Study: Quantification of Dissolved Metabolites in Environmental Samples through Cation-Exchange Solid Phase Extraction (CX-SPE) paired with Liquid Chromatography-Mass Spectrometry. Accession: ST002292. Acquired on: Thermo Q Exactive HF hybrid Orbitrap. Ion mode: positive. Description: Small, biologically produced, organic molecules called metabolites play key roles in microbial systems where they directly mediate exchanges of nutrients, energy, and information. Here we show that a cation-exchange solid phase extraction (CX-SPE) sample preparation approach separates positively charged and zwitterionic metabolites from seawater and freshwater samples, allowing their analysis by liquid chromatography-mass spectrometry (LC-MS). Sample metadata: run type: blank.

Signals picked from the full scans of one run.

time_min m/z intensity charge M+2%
2.03 140.986 2.2e4 - -
2.04 111.044 4.3e4 - -
2.04 195.113 3.7e4 - -
2.04 208.079 3.1e4 - -
2.04 308.197 2.1e4 - -
2.06 173.129 4.7e4 - -
2.06 153.102 4.4e4 - -
2.06 296.141 3.8e4 - -
2.06 292.154 3.2e4 - -
2.06 110.097 3.2e4 - -
2.06 398.125 2.8e4 - -
2.06 295.166 2.2e4 - -
2.07 274.202 5.9e4 - -
2.07 332.255 4.6e4 - -
2.07 164.007 4.0e4 - -
2.07 147.092 2.4e4 - -
2.07 219.113 2.1e4 - -
2.09 198.055 3.6e4 - -
2.09 170.081 2.4e4 - -
2.11 274.212 5.5e4 - -
2.11 157.084 5.4e4 - -
2.11 152.128 4.5e4 - -
2.11 127.021 3.5e4 - -
2.11 117.091 2.9e4 - -
2.12 402.234 8.8e4 1 -
2.12 174.092 7.7e4 - -
2.12 343.296 7.0e4 - -
2.12 196.108 4.5e4 - -
2.12 257.165 3.3e4 - -
2.12 371.092 3.0e4 - -
2.12 139.098 2.6e4 - -
2.12 355.103 2.4e4 - -
2.14 442.058 1.2e5 - -
2.14 105.045 1.2e5 - -
2.14 271.996 7.8e4 - -
2.14 134.071 6.2e4 - -
2.14 177.113 6.2e4 - -
2.14 171.055 4.9e4 - -
2.14 199.144 4.2e4 - -
2.14 144.081 3.9e4 - -
2.14 131.082 3.4e4 - -
2.15 145.076 8.6e4 - -
2.15 143.118 8.4e4 - -
2.15 96.081 8.1e4 - -
2.15 192.102 7.4e4 - -
2.15 133.086 7.4e4 - -
2.15 123.056 7.2e4 - -
2.15 164.092 5.2e4 - -
2.15 120.056 4.7e4 - -
2.15 117.066 2.8e4 - -
2.15 137.107 2.6e4 - -
2.15 436.343 2.6e4 - -
2.17 116.071 1.1e5 - -
2.17 340.260 7.0e4 - -
2.17 105.034 2.8e4 - -
2.17 131.163 2.5e4 - -
2.18 122.060 5.9e4 - -
2.18 200.107 5.7e4 - -
2.18 257.027 4.3e4 - -
2.20 382.259 1.2e5 - -
2.20 225.160 7.5e4 - -
2.21 129.102 7.8e4 - -
2.21 131.061 5.2e4 - -
2.21 458.025 3.7e4 - -
2.23 154.098 1.2e5 - -
2.23 254.118 8.0e4 - -
2.23 155.118 6.4e4 - -
2.23 163.087 4.9e4 - -
2.23 169.086 3.4e4 - -
2.23 151.033 3.4e4 - -
2.23 222.076 3.4e4 - -
2.23 272.102 3.2e4 - -
2.23 215.103 2.4e4 - -
2.23 86.097 2.3e4 - -
2.25 202.144 1.1e5 - -
2.25 287.233 1.0e5 - -
2.25 283.188 1.0e5 - -
2.25 178.086 9.4e4 - -
2.25 230.140 9.3e4 - -
2.25 188.071 8.6e4 - -
2.25 193.134 8.3e4 - -
2.25 181.097 8.1e4 - -
2.25 184.097 8.0e4 - -
2.25 217.107 7.7e4 - -
2.25 226.144 7.5e4 - -
2.25 116.017 7.3e4 - -
2.25 195.113 7.2e4 - -
2.25 232.097 7.0e4 - -
2.25 201.066 7.0e4 - -
2.25 205.086 6.8e4 - -
2.25 246.113 6.7e4 - -
2.25 214.143 6.3e4 - -
2.25 208.108 6.3e4 - -
2.25 202.086 6.2e4 - -
2.25 226.108 6.2e4 - -
2.25 240.123 6.2e4 - -
2.25 148.087 6.1e4 - -
2.25 238.108 6.0e4 - -
2.25 206.081 5.7e4 - -
2.25 198.088 5.7e4 - -
